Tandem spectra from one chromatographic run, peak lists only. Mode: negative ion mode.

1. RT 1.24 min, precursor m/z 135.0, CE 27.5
HIGH [above 30% of base peak]:
135.0
LOW [below 5%]:
92.0

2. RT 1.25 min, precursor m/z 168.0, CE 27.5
HIGH [above 30% of base peak]:
124.0	148.0
LOW [below 5%]:
109.1	117.8	139.0	149.0	150.9	168.1

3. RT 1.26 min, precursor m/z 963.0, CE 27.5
HIGH [above 30% of base peak]:
827.1
MID [5-30%]:
503.1	665.0	749.0	789.3	798.4	842.7
LOW [below 5%]:
443.0	679.1	800.7

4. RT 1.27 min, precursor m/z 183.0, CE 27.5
HIGH [above 30% of base peak]:
165.0
LOW [below 5%]:
139.0

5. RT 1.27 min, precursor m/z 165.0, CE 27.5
HIGH [above 30% of base peak]:
136.9	165.0
LOW [below 5%]:
121.0	122.1	132.9	138.1	146.0	148.9

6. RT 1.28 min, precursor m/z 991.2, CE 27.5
HIGH [above 30% of base peak]:
485.2	486.1	666.0	827.3	828.1	912.0
MID [5-30%]:
606.1	665.0	750.1	930.1

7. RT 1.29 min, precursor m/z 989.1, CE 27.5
HIGH [above 30% of base peak]:
485.1	665.0	827.0
MID [5-30%]:
383.2	605.0	707.3	749.1	869.2	911.1	929.1

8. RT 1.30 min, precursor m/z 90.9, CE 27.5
HIGH [above 30% of base peak]:
91.0
MID [5-30%]:
59.0	71.0	88.9

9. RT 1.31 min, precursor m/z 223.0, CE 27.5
HIGH [above 30% of base peak]:
205.2	206.0

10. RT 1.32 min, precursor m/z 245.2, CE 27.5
HIGH [above 30% of base peak]:
203.0
MID [5-30%]:
185.0	204.2	228.0
LOW [below 5%]:
110.0	159.0	173.1	184.3	201.2	226.2

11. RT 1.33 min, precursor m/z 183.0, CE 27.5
HIGH [above 30% of base peak]:
164.9
LOW [below 5%]:
139.0

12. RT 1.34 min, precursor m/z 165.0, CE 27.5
HIGH [above 30% of base peak]:
137.0	165.0
MID [5-30%]:
121.0	138.1	149.0
LOW [below 5%]:
94.9	109.2	122.1	149.9

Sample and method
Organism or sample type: Rattus norvegicus
Acquired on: Thermo Q Exactive Orbitrap
Preparation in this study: Brain hemisphere flash frozen in liquid nitrogen; reversed phase ACE Excel 2 C18-PFP column (100 x 2.1 mm, 2 um); Thermo Q Exactive Orbitrap, positive and negative modes.
Study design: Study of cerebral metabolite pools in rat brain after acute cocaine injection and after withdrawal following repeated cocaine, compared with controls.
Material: brain tissue
Method: negative mode, reversed phase C18-PFP
Sample: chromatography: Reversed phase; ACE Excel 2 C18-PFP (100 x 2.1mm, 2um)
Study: Cocaine administration and withdrawal
